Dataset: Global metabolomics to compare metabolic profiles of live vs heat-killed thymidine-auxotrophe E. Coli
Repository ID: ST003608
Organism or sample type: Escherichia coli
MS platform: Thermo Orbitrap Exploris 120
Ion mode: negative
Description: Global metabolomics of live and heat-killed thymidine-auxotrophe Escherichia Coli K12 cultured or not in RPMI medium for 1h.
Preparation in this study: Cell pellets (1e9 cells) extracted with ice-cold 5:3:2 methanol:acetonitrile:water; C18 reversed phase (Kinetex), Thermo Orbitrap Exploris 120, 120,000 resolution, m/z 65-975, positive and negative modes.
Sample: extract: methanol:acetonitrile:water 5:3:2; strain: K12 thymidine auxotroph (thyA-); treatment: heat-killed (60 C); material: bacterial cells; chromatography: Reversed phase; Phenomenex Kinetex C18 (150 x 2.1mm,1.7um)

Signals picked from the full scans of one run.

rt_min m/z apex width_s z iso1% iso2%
3.90 116.929 4.4e6 2 - - -
3.91 116.929 4.3e6 1 - - -
3.91 141.017 1.5e6 2 - - -
3.92 134.895 6.6e6 1 - - -
3.95 141.017 1.9e6 2 - - -
3.95 145.963 1.7e6 2 - - -
3.95 116.929 4.3e6 3 - - -
3.95 134.895 5.0e6 1 - - -
3.96 134.895 4.8e6 1 - - -
3.97 194.906 3.6e6 9 - - -
4.00 78.919 8.4e5 3 - - -
4.00 116.929 4.2e6 5 - - -
4.04 134.895 3.2e6 2 - - -
4.04 145.963 1.6e6 1 - - -
4.05 134.895 3.1e6 3 - - -
4.05 141.017 1.1e6 2 - - -
4.05 116.929 4.2e6 3 - - -
4.07 78.919 8.4e5 2 - - -
4.08 134.895 2.5e6 1 - - -
4.08 145.963 1.6e6 1 - - -
4.09 141.017 9.8e5 2 - - -
4.09 145.963 1.7e6 1 - - -
4.09 78.919 8.3e5 2 - - -
4.10 116.929 3.7e6 6 - - -
4.11 116.929 3.7e6 1 - - -
4.13 78.919 8.4e5 2 - - -
4.13 145.963 1.7e6 3 - - -
4.13 80.917 8.9e5 6 - - -
4.15 141.017 8.5e5 3 - - -
4.16 134.895 2.0e6 1 - - -
4.16 145.963 1.7e6 3 - - -
4.17 80.917 8.8e5 4 - - -
4.18 78.919 8.2e5 3 - - -
4.18 162.893 7.9e5 2 - - -
4.19 134.895 2.2e6 3 - - -
4.19 162.893 8.0e5 2 - - -
4.22 145.963 1.7e6 2 - - -
4.22 78.919 8.3e5 3 - - -
4.23 162.893 8.3e5 2 - - -
4.23 134.895 1.8e6 2 - - -
4.24 116.929 3.2e6 2 - - -
4.25 78.919 8.2e5 2 - - -
4.27 80.917 8.9e5 4 - - -
4.27 162.893 8.8e5 2 - - -
4.27 145.963 1.7e6 2 - - -
4.29 78.919 8.6e5 4 - - -
4.30 145.963 1.7e6 4 - - -
4.32 116.929 3.0e6 3 - - -
4.34 116.929 2.9e6 2 - - -
4.35 162.893 8.7e5 7 - - -
4.36 145.963 1.6e6 1 - - -
4.36 134.895 1.4e6 2 - - -
4.36 80.917 8.9e5 1 - - -
4.38 116.929 2.8e6 6 - - -
4.38 145.963 1.7e6 6 - - -
4.38 80.917 9.2e5 2 - - -
4.39 134.895 1.5e6 4 - - -
4.40 116.929 2.7e6 1 - - -
4.42 162.893 8.5e5 3 - - -
4.43 134.895 1.3e6 1 - - -
4.45 80.917 8.8e5 2 - - -
4.45 78.919 8.4e5 10 - - -
4.47 116.929 2.5e6 1 - - -
4.47 80.917 9.0e5 1 - - -
4.50 80.917 8.8e5 3 - - -
4.52 116.929 2.7e6 5 - - -
4.52 134.895 1.2e6 4 - - -
4.54 80.917 8.7e5 3 - - -
4.59 116.929 2.5e6 4 - - -
4.59 78.919 7.9e5 1 - - -
4.60 145.963 1.6e6 2 - - -
4.61 80.917 8.5e5 1 - - -
4.61 116.929 2.4e6 1 - - -
4.62 145.963 1.7e6 1 - - -
4.62 78.919 8.2e5 1 - - -
4.63 116.929 2.4e6 4 - - -
4.63 80.917 8.8e5 2 - - -
4.64 78.919 8.5e5 1 - - -
4.65 145.963 1.7e6 2 - - -
4.66 80.917 8.9e5 2 - - -
4.69 145.963 1.7e6 3 - - -
4.71 80.917 8.8e5 6 - - -
4.72 80.917 8.3e5 2 - - -
4.73 116.929 2.5e6 8 - - -
4.73 78.919 8.3e5 2 - - -
4.74 134.895 1.6e6 2 - - -
4.75 145.963 1.7e6 3 - - -
4.75 78.919 8.0e5 2 - - -
4.76 202.079 1.6e6 16 - - -
4.78 145.963 1.6e6 1 - - -
4.78 78.919 8.2e5 2 - - -
4.79 116.929 2.3e6 1 - - -
4.79 145.963 1.6e6 1 - - -
4.80 80.917 8.5e5 3 - - -
4.82 145.963 1.6e6 2 - - -
4.88 80.917 8.5e5 2 - - -
4.89 145.963 1.6e6 4 - - -
4.90 78.919 8.2e5 3 - - -
4.93 145.963 1.7e6 2 - - -
4.95 116.929 2.1e6 1 - - -
4.95 80.917 8.3e5 4 - - -
4.95 78.919 8.1e5 2 - - -
4.99 80.917 8.2e5 1 - - -
